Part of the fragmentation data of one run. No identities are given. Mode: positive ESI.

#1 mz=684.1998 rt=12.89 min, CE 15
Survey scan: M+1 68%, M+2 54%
peakList = [(147.065, 32), (149.046, 10), (207.032, 43), (208.030, 5), (221.084, 27), (222.087, 14), (223.061, 5), (266.999, 39), (267.997, 9), (281.050, 25), (282.053, 10), (283.047, 7), (285.009, 4), (286.012, 7), (324.986, 7), (326.975, 5), (341.017, 100), (342.010, 14), (342.018, 34), (343.015, 32), (344.015, 7), (355.070, 67), (356.070, 13), (357.070, 9), (400.986, 22), (403.988, 4), (429.086, 64), (430.082, 14), (431.086, 15), (431.101, 5), (439.269, 5), (475.007, 4), (543.199, 4), (554.216, 7), (684.190, 6), (684.203, 24)]

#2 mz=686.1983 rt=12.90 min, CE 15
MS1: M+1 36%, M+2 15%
peakList = [(141.057, 12), (147.067, 26), (149.043, 14), (192.068, 16), (207.032, 45), (208.033, 14), (209.029, 22), (221.084, 64), (223.082, 24), (267.005, 24), (268.997, 24), (279.712, 14), (281.052, 23), (292.706, 12), (324.985, 26), (341.017, 100), (342.019, 40), (343.010, 35), (343.016, 50), (343.025, 38), (344.012, 15), (355.063, 18), (356.068, 42), (361.024, 13), (401.482, 13), (401.981, 17), (429.086, 27), (429.095, 16), (430.093, 30), (431.085, 59), (472.215, 12), (502.255, 13), (576.923, 12), (636.067, 14), (644.267, 13), (668.859, 12)]

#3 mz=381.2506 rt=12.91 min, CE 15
peakList = [(101.068, 45), (109.101, 38), (118.029, 40), (157.103, 52), (170.099, 31), (172.112, 36), (178.854, 48), (203.119, 64), (209.131, 40), (211.070, 55), (216.087, 41), (224.151, 41), (240.229, 91), (249.087, 43), (251.170, 81), (252.140, 33), (293.165, 41), (293.260, 33), (310.221, 43), (311.075, 53), (311.219, 38), (319.243, 34), (322.198, 43), (324.261, 52), (324.986, 100), (325.229, 33), (326.968, 83), (327.073, 56), (328.736, 83), (335.167, 41), (335.310, 41), (341.013, 48), (346.129, 57), (356.025, 100), (362.314, 33), (381.255, 35)]

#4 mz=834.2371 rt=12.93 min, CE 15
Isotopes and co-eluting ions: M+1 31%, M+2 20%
peakList = [(147.065, 14), (148.066, 7), (207.028, 11), (207.035, 15), (221.084, 60), (222.085, 20), (223.067, 6), (223.081, 19), (227.280, 7), (266.997, 35), (267.998, 17), (268.995, 18), (281.049, 43), (281.057, 15), (282.051, 53), (283.046, 8), (283.053, 11), (326.964, 9), (327.962, 8), (341.015, 22), (342.018, 24), (355.069, 100), (356.070, 71), (357.066, 43), (358.061, 9), (358.071, 7), (400.988, 9), (402.983, 8), (415.036, 16), (429.085, 7), (489.174, 7), (631.670, 7), (708.776, 6), (808.575, 6), (814.937, 6), (834.239, 19)]

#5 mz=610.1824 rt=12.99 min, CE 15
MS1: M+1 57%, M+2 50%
peakList = [(116.946, 17), (123.143, 37), (125.104, 15), (151.086, 17), (177.032, 29), (193.156, 16), (221.085, 85), (235.019, 17), (250.960, 30), (266.996, 89), (267.997, 30), (281.043, 30), (281.051, 84), (282.054, 37), (311.078, 15), (343.788, 18), (345.089, 16), (355.068, 100), (355.077, 43), (356.067, 27), (356.075, 34), (357.061, 36), (357.072, 25), (358.069, 17), (367.685, 19), (384.787, 22), (384.959, 18), (387.954, 20), (400.980, 19), (414.333, 17), (451.102, 16), (475.092, 28), (490.720, 20), (529.398, 22), (543.614, 17), (573.410, 26)]

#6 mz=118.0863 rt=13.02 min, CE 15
peakList = [(108.961, 100), (112.528, 93)]

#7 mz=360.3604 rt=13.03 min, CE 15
peakList = [(100.111, 13), (110.094, 19), (117.071, 16), (119.086, 39), (122.097, 10), (136.075, 10), (146.059, 12), (162.109, 20), (167.089, 9), (178.149, 16), (196.174, 16), (197.101, 10), (201.106, 14), (209.193, 18), (212.071, 13), (227.221, 11), (229.101, 19), (265.015, 11), (268.117, 9), (268.297, 79), (268.308, 16), (269.140, 15), (269.312, 11), (282.093, 14), (282.844, 9), (282.897, 9), (287.933, 13), (289.113, 13), (302.893, 9), (343.014, 50), (344.297, 13), (345.255, 14), (345.974, 15), (347.203, 9), (347.317, 14), (360.361, 100)]

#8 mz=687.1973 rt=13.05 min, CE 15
peakList = [(147.065, 37), (149.062, 27), (207.035, 70), (208.032, 38), (209.033, 38), (221.084, 61), (222.082, 42), (223.065, 32), (227.201, 27), (281.052, 32), (283.047, 28), (326.984, 70), (339.042, 26), (341.018, 58), (342.021, 59), (343.005, 25), (343.014, 100), (345.023, 23), (346.355, 23), (355.065, 25), (356.075, 24), (357.065, 40), (357.078, 35), (362.028, 38), (377.324, 24), (430.081, 58), (430.092, 29), (431.080, 37), (431.093, 23), (431.125, 28), (439.503, 24), (477.004, 28), (533.655, 27), (553.330, 22), (602.295, 43), (682.587, 23)]

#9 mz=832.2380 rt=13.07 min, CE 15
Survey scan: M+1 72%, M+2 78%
peakList = [(147.066, 22), (149.045, 3), (207.032, 20), (208.032, 4), (221.084, 53), (222.086, 12), (223.080, 4), (266.999, 43), (267.994, 5), (268.002, 7), (281.052, 100), (282.051, 26), (283.048, 6), (283.057, 6), (284.052, 6), (324.987, 3), (326.966, 8), (327.964, 6), (341.017, 37), (342.016, 7), (343.012, 5), (348.226, 4), (355.069, 98), (356.070, 35), (357.061, 7), (357.070, 9), (399.003, 4), (400.985, 17), (415.035, 12), (416.033, 6), (429.082, 5), (429.091, 8), (430.084, 4), (456.266, 3), (832.230, 5), (832.245, 12)]

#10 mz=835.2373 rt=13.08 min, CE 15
peakList = [(147.066, 15), (218.169, 10), (221.084, 45), (222.086, 14), (223.083, 24), (263.020, 8), (266.995, 20), (267.003, 25), (267.996, 21), (268.997, 14), (281.052, 71), (282.053, 36), (283.041, 16), (283.050, 20), (326.958, 11), (333.861, 8), (341.015, 12), (341.024, 7), (342.018, 10), (343.008, 10), (343.016, 15), (355.070, 100), (356.069, 35), (357.062, 13), (357.069, 39), (357.079, 13), (358.066, 10), (371.277, 15), (400.985, 7), (402.982, 12), (417.029, 11), (431.092, 11), (433.206, 7), (653.766, 8), (733.961, 8), (819.683, 8)]

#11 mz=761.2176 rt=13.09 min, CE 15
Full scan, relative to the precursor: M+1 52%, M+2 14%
peakList = [(133.085, 8), (137.181, 9), (147.067, 25), (149.063, 9), (207.031, 25), (208.035, 9), (221.082, 33), (222.079, 10), (225.042, 17), (265.019, 12), (266.994, 10), (268.994, 13), (270.000, 8), (281.050, 100), (282.050, 48), (283.044, 35), (283.051, 52), (284.049, 32), (325.988, 7), (326.967, 10), (328.958, 10), (341.013, 12), (341.023, 27), (342.014, 23), (343.013, 41), (343.021, 12), (347.030, 12), (357.062, 15), (417.025, 9), (417.036, 20), (431.087, 28), (506.108, 12), (604.537, 8), (703.277, 8), (706.873, 9), (761.209, 20)]

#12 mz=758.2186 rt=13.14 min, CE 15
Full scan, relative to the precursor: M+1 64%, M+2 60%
peakList = [(147.063, 5), (147.066, 14), (148.066, 6), (149.044, 8), (207.032, 18), (221.084, 29), (222.087, 7), (225.044, 3), (265.019, 6), (267.000, 7), (281.051, 100), (282.051, 26), (283.049, 16), (299.060, 5), (310.028, 3), (324.983, 5), (324.992, 5), (326.963, 15), (327.963, 5), (341.016, 41), (342.017, 13), (343.015, 6), (355.066, 16), (356.067, 4), (357.067, 3), (359.026, 7), (415.034, 11), (415.041, 7), (416.033, 9), (417.031, 5), (429.085, 21), (430.088, 5), (431.086, 3), (503.106, 13), (504.105, 9), (758.217, 11)]

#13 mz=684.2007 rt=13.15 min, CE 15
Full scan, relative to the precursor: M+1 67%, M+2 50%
peakList = [(147.065, 21), (149.047, 6), (207.032, 31), (208.037, 4), (221.083, 37), (222.083, 9), (222.091, 4), (223.062, 8), (223.082, 4), (225.039, 3), (225.046, 4), (266.994, 11), (266.999, 29), (267.998, 5), (268.997, 6), (281.051, 21), (282.051, 7), (324.982, 12), (325.982, 4), (341.016, 100), (342.010, 6), (342.019, 20), (343.016, 22), (355.070, 36), (356.073, 5), (357.064, 4), (359.028, 4), (400.977, 4), (400.988, 4), (402.973, 3), (429.086, 44), (430.084, 12), (430.095, 7), (431.088, 7), (475.001, 6), (681.326, 4)]

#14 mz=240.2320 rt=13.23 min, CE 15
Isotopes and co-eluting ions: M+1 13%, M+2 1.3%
peakList = [(110.098, 24), (112.074, 36), (121.039, 26), (124.038, 21), (128.061, 32), (132.104, 55), (133.077, 35), (150.045, 29), (150.090, 41), (163.088, 21), (181.168, 50), (183.080, 21), (184.109, 26), (186.125, 36), (186.804, 24), (196.074, 33), (198.110, 23), (198.924, 39), (209.009, 23), (211.106, 32), (216.975, 58), (225.076, 47), (227.043, 74), (229.166, 26), (240.235, 100)]

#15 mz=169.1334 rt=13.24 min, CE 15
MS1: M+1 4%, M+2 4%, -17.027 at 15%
peakList = [(111.091, 46), (126.047, 44), (126.093, 100), (142.072, 50), (154.132, 97), (167.075, 76), (169.134, 70)]

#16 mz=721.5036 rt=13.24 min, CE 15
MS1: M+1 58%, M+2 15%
peakList = [(154.123, 29), (160.089, 19), (211.111, 19), (213.130, 21), (229.828, 39), (248.083, 21), (257.164, 25), (266.087, 20), (293.140, 18), (297.116, 19), (297.275, 18), (351.206, 16), (372.699, 23), (430.850, 16), (430.872, 33), (437.667, 19), (460.737, 23), (492.600, 19), (516.244, 30), (518.234, 18), (555.943, 21), (578.588, 28), (579.878, 100), (612.921, 24), (636.442, 20), (658.883, 17), (666.524, 20), (669.305, 31), (679.661, 19), (682.043, 33), (685.496, 19), (693.941, 22), (694.258, 29), (701.902, 19), (715.305, 19), (721.500, 34)]

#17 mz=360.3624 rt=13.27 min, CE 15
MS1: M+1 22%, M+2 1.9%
peakList = [(101.137, 13), (115.938, 32), (142.985, 15), (149.022, 12), (152.862, 10), (174.145, 14), (198.068, 9), (200.114, 17), (215.109, 19), (241.275, 12), (242.159, 18), (254.285, 11), (256.256, 12), (259.229, 12), (268.135, 12), (268.299, 90), (269.297, 30), (269.304, 11), (277.809, 11), (287.132, 11), (295.042, 10), (303.294, 9), (303.742, 11), (307.055, 13), (308.921, 17), (312.674, 15), (316.186, 15), (317.801, 35), (318.346, 15), (318.954, 10), (334.165, 10), (338.655, 10), (342.298, 12), (347.310, 13), (358.689, 12), (360.360, 100)]

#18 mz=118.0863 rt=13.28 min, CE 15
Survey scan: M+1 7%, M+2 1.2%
peakList = [(118.084, 100)]

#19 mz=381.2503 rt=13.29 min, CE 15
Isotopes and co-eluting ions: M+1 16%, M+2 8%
peakList = [(100.041, 44), (105.069, 52), (109.101, 72), (111.099, 33), (119.050, 78), (127.937, 66), (128.145, 54), (133.101, 48), (154.081, 84), (169.100, 48), (170.097, 50), (195.114, 34), (210.105, 50), (218.859, 38), (225.265, 60), (226.974, 78), (233.904, 46), (248.150, 58), (255.212, 56), (281.236, 30), (303.728, 100), (314.055, 90), (320.153, 32), (322.191, 48), (323.340, 38), (324.323, 47), (324.331, 34), (327.239, 60), (335.321, 40), (336.291, 46), (341.018, 70), (341.125, 48), (343.010, 44), (345.818, 32), (350.935, 56), (368.149, 58)]

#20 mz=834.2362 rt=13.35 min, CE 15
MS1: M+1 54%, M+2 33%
peakList = [(120.081, 9), (142.874, 12), (147.067, 25), (149.044, 12), (207.032, 30), (221.080, 20), (221.086, 40), (222.084, 9), (266.998, 47), (267.996, 11), (268.004, 12), (268.993, 21), (281.051, 97), (282.043, 10), (283.047, 32), (283.054, 12), (326.964, 22), (328.963, 11), (341.013, 20), (341.025, 18), (342.025, 10), (343.016, 16), (347.125, 9), (355.069, 100), (356.069, 78), (357.067, 56), (358.068, 13), (415.039, 10), (418.036, 10), (429.087, 16), (431.081, 11), (494.665, 11), (628.757, 13), (731.069, 16), (794.666, 12), (834.234, 28)]

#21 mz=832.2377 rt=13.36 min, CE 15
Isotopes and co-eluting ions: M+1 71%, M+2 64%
peakList = [(147.066, 10), (207.032, 17), (208.033, 3), (221.084, 38), (222.084, 12), (225.046, 5), (266.999, 25), (267.999, 12), (268.999, 3), (281.051, 68), (282.049, 14), (282.056, 8), (283.049, 7), (313.296, 5), (324.984, 3), (326.965, 18), (341.017, 20), (342.017, 5), (343.016, 4), (355.069, 100), (356.069, 27), (357.066, 12), (357.076, 5), (358.068, 4), (400.984, 8), (415.037, 10), (415.046, 6), (429.083, 4), (429.094, 3), (430.083, 4), (431.083, 4), (503.095, 5), (503.109, 4), (577.126, 4), (677.783, 3), (832.237, 10)]

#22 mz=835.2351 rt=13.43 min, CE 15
peakList = [(147.065, 17), (207.035, 30), (221.080, 13), (221.088, 18), (222.086, 19), (223.082, 20), (235.153, 10), (266.993, 11), (267.005, 34), (268.005, 10), (281.050, 57), (282.050, 22), (283.043, 25), (283.052, 19), (284.046, 12), (341.011, 16), (341.020, 11), (343.017, 12), (355.068, 100), (355.078, 16), (356.066, 59), (356.075, 13), (357.061, 49), (357.072, 28), (359.067, 18), (401.989, 11), (402.973, 10), (415.030, 13), (429.087, 9), (431.092, 12), (504.109, 10), (518.167, 9), (544.791, 9), (602.182, 11), (809.854, 9), (821.060, 25)]

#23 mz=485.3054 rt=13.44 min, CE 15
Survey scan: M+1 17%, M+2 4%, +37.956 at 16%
peakList = [(100.074, 5), (110.060, 8), (129.107, 9), (130.051, 7), (142.088, 5), (154.084, 5), (164.082, 6), (165.080, 5), (175.086, 8), (182.156, 5), (196.138, 5), (197.131, 8), (200.106, 5), (201.126, 6), (207.110, 13), (228.168, 9), (240.129, 5), (240.266, 10), (281.178, 8), (304.153, 7), (312.164, 5), (321.175, 6), (321.662, 6), (334.897, 8), (337.148, 9), (339.236, 20), (339.242, 18), (358.248, 7), (372.242, 7), (385.777, 5), (394.442, 10), (413.375, 7), (430.862, 10), (467.268, 6), (479.530, 7), (485.307, 100)]

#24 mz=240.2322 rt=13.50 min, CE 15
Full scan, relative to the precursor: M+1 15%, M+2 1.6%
peakList = [(101.071, 14), (113.072, 17), (116.928, 17), (123.080, 13), (124.999, 15), (126.053, 17), (130.047, 20), (131.072, 12), (133.075, 24), (134.096, 19), (141.071, 28), (142.080, 19), (145.064, 30), (145.074, 12), (152.071, 13), (158.071, 19), (160.112, 27), (160.934, 17), (167.071, 17), (172.077, 17), (172.115, 11), (179.151, 13), (184.148, 22), (207.116, 17), (225.196, 14), (228.169, 25), (240.230, 100)]

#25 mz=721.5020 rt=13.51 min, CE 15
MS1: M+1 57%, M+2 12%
peakList = [(166.083, 48), (173.071, 37), (191.084, 48), (198.086, 57), (207.033, 47), (284.129, 55), (285.116, 40), (293.083, 43), (295.204, 65), (314.024, 62), (367.140, 53), (378.137, 73), (379.107, 90), (392.758, 72), (393.240, 40), (397.294, 37), (420.132, 100), (424.232, 40), (482.515, 47), (519.311, 43), (604.756, 58), (606.290, 97), (613.344, 87), (639.427, 42), (643.832, 53), (651.171, 68), (660.627, 55), (664.788, 47), (668.410, 87), (670.560, 68), (685.417, 57), (696.364, 58), (698.444, 38), (705.485, 40), (707.175, 57), (721.503, 67)]

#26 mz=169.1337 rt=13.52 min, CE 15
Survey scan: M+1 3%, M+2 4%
peakList = [(110.096, 53), (117.057, 61), (129.067, 61), (133.077, 44), (141.069, 100), (169.131, 75)]

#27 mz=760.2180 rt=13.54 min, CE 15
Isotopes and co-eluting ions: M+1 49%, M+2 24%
peakList = [(147.065, 28), (148.066, 7), (207.034, 18), (208.034, 6), (221.085, 33), (222.080, 6), (265.016, 5), (266.998, 8), (268.996, 5), (281.051, 100), (282.051, 59), (283.049, 41), (284.050, 10), (299.064, 6), (326.966, 22), (327.967, 11), (328.968, 8), (341.017, 35), (342.010, 7), (342.021, 23), (343.014, 26), (355.070, 18), (356.071, 7), (391.807, 6), (415.030, 6), (415.744, 10), (416.038, 9), (417.034, 15), (429.090, 11), (431.086, 11), (503.103, 8), (504.105, 19), (505.101, 7), (557.241, 5), (565.437, 6), (760.217, 19)]

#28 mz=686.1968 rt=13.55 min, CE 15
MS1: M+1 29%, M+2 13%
peakList = [(147.067, 69), (148.068, 19), (207.031, 41), (208.030, 32), (209.032, 50), (221.080, 32), (221.087, 17), (222.079, 28), (222.089, 18), (225.043, 19), (267.002, 61), (268.000, 26), (268.997, 21), (281.047, 57), (283.046, 31), (326.984, 18), (341.014, 93), (341.024, 27), (341.419, 15), (342.018, 100), (343.013, 72), (343.024, 28), (344.009, 16), (344.022, 19), (355.059, 16), (355.071, 33), (356.072, 68), (357.074, 23), (361.023, 15), (400.977, 29), (402.986, 23), (413.304, 16), (429.090, 25), (430.091, 31), (431.086, 42), (686.187, 39)]

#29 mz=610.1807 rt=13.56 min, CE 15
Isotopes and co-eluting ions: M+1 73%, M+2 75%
peakList = [(102.056, 7), (147.065, 21), (180.138, 8), (187.071, 9), (221.083, 41), (222.088, 15), (241.093, 9), (248.989, 9), (250.969, 8), (266.998, 69), (267.999, 31), (281.050, 62), (282.054, 10), (283.048, 13), (324.984, 7), (326.959, 12), (355.070, 100), (356.063, 22), (356.073, 25), (357.073, 17), (358.065, 9), (358.086, 11), (364.843, 15), (400.982, 10), (401.986, 17), (411.141, 15), (414.058, 9), (415.039, 12), (472.280, 7), (500.409, 8), (515.246, 12), (522.698, 12), (532.537, 9), (538.964, 9), (549.621, 9), (610.185, 13)]

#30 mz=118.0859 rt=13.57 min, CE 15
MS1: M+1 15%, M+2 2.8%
peakList = [(102.089, 46), (116.370, 100), (118.087, 50)]

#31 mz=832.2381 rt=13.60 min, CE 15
peakList = [(147.066, 13), (149.044, 7), (149.860, 3), (207.032, 18), (208.035, 4), (209.029, 4), (221.084, 54), (222.083, 11), (223.079, 8), (266.999, 31), (267.993, 4), (268.001, 5), (270.979, 3), (281.051, 87), (282.051, 22), (283.046, 7), (299.063, 6), (326.962, 10), (326.970, 4), (341.018, 34), (342.014, 7), (342.022, 5), (343.009, 4), (355.069, 100), (356.072, 23), (357.068, 14), (378.672, 4), (388.911, 5), (400.987, 13), (415.034, 14), (416.038, 5), (417.038, 4), (429.087, 18), (704.543, 5), (734.548, 6), (832.236, 14)]

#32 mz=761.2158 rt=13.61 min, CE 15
peakList = [(147.065, 30), (148.067, 27), (149.042, 22), (149.062, 17), (207.033, 19), (208.034, 20), (221.084, 29), (223.081, 15), (266.996, 11), (268.994, 23), (281.050, 100), (282.051, 51), (283.044, 44), (283.051, 23), (283.058, 17), (284.043, 17), (326.963, 14), (341.017, 31), (342.017, 28), (343.010, 36), (343.020, 25), (344.016, 20), (355.070, 13), (357.071, 19), (358.065, 13), (416.034, 15), (429.083, 15), (431.082, 10), (431.089, 10), (432.086, 17), (504.110, 10), (505.108, 26), (665.597, 11), (691.649, 11), (694.597, 14), (761.222, 18)]

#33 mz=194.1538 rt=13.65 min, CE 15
peakList = [(107.045, 43), (109.075, 29), (110.085, 60), (110.096, 43), (120.055, 65), (120.941, 29), (122.097, 37), (123.092, 92), (124.112, 65), (131.049, 45), (132.044, 75), (133.103, 63), (135.044, 100), (138.088, 43), (138.094, 46), (138.950, 72), (147.001, 33), (153.067, 29), (153.100, 33), (161.085, 57), (161.982, 29), (162.053, 43), (164.108, 31), (164.129, 31), (166.163, 82), (167.119, 31), (177.102, 31), (178.124, 29), (178.161, 75), (179.120, 51), (194.152, 67)]

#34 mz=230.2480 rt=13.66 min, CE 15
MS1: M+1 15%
peakList = [(106.073, 44), (121.092, 100), (127.053, 81), (131.060, 29), (136.085, 50), (146.099, 46), (148.079, 48), (151.061, 31), (151.858, 37), (151.867, 44), (155.025, 56), (156.058, 48), (157.062, 41), (157.104, 98), (158.036, 69), (163.082, 44), (174.185, 60), (175.086, 29), (175.124, 31), (184.115, 44), (189.094, 44), (194.135, 54), (198.919, 35), (201.152, 54), (205.135, 31), (212.081, 29), (212.116, 56), (214.109, 42), (216.158, 31), (230.251, 60)]

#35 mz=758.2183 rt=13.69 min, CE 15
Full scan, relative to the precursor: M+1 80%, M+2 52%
peakList = [(105.933, 4), (147.066, 28), (149.043, 3), (207.033, 16), (221.083, 27), (221.089, 6), (222.087, 3), (265.023, 3), (266.996, 8), (267.004, 7), (267.995, 3), (281.051, 100), (282.047, 11), (282.055, 14), (283.046, 14), (283.059, 3), (299.064, 3), (300.056, 3), (324.984, 5), (326.966, 17), (327.965, 5), (341.017, 46), (342.018, 9), (343.018, 10), (355.070, 14), (356.070, 5), (415.035, 17), (416.040, 8), (429.089, 16), (430.088, 10), (475.004, 3), (503.097, 5), (503.106, 10), (504.108, 10), (505.106, 8), (758.216, 17)]

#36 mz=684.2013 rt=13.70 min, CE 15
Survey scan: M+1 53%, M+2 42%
peakList = [(147.066, 27), (148.069, 5), (149.047, 5), (163.822, 11), (207.034, 33), (208.032, 9), (209.032, 6), (210.042, 4), (221.085, 31), (222.087, 6), (250.971, 4), (267.001, 21), (267.998, 6), (268.997, 4), (281.051, 35), (282.053, 12), (283.048, 12), (301.711, 6), (324.987, 16), (326.974, 4), (341.017, 100), (342.017, 38), (343.014, 27), (355.072, 26), (356.066, 4), (357.068, 13), (400.985, 23), (401.985, 7), (402.988, 4), (424.720, 4), (429.089, 40), (430.088, 18), (431.078, 4), (431.091, 8), (559.476, 6), (684.204, 9)]

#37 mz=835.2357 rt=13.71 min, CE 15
peakList = [(147.067, 22), (207.034, 20), (221.085, 41), (222.083, 22), (223.083, 17), (266.998, 28), (267.999, 11), (268.994, 8), (269.001, 12), (269.997, 9), (281.051, 49), (282.050, 16), (283.049, 11), (284.053, 16), (327.963, 14), (340.185, 12), (341.016, 11), (342.022, 8), (343.018, 13), (355.069, 100), (356.069, 72), (357.057, 13), (357.068, 54), (358.063, 24), (358.074, 8), (359.063, 9), (359.072, 12), (366.211, 26), (400.989, 9), (415.040, 10), (430.092, 10), (431.087, 8), (685.291, 15), (759.269, 11), (835.226, 10), (835.242, 14)]

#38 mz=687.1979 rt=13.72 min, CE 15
peakList = [(147.063, 37), (149.063, 27), (207.031, 42), (208.031, 25), (209.027, 37), (221.087, 26), (222.085, 22), (256.163, 19), (266.999, 71), (267.999, 27), (268.996, 23), (277.993, 25), (282.058, 34), (341.014, 40), (341.024, 34), (342.019, 56), (343.013, 100), (343.030, 21), (344.018, 69), (357.066, 58), (388.280, 18), (404.981, 28), (422.813, 20), (429.088, 32), (430.083, 39), (431.086, 51), (431.097, 26), (432.085, 30), (454.669, 20), (498.078, 39), (576.670, 22), (601.226, 19), (608.251, 56), (647.310, 22), (660.510, 21), (687.199, 37)]

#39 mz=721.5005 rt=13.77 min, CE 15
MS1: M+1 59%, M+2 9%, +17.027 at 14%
peakList = [(111.082, 39), (129.071, 37), (137.068, 61), (147.940, 43), (209.063, 30), (228.160, 26), (236.146, 49), (268.956, 28), (292.298, 30), (337.212, 33), (363.855, 43), (380.230, 47), (393.171, 82), (420.328, 29), (422.820, 33), (434.191, 30), (461.014, 28), (471.026, 29), (471.287, 37), (479.400, 26), (522.245, 32), (534.306, 38), (546.677, 29), (560.684, 34), (569.743, 30), (572.294, 57), (578.178, 62), (592.206, 100), (638.754, 50), (655.164, 37), (666.378, 50), (675.101, 28), (696.729, 38), (707.759, 38), (713.761, 32), (721.497, 55)]

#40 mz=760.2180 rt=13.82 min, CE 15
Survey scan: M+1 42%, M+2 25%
peakList = [(147.064, 19), (148.065, 5), (149.043, 9), (207.029, 10), (208.036, 5), (209.029, 7), (221.083, 14), (221.089, 9), (222.087, 7), (266.999, 13), (281.051, 100), (282.052, 67), (283.050, 37), (284.047, 10), (299.063, 6), (326.965, 14), (327.964, 6), (328.963, 13), (338.109, 7), (341.018, 24), (342.016, 23), (343.018, 23), (355.068, 20), (355.202, 11), (357.062, 5), (415.033, 11), (417.024, 6), (417.035, 8), (417.046, 6), (429.087, 9), (430.088, 12), (432.082, 6), (504.110, 6), (505.099, 8), (686.229, 6), (760.220, 10)]

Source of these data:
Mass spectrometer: Waters SYNAPT G2-S
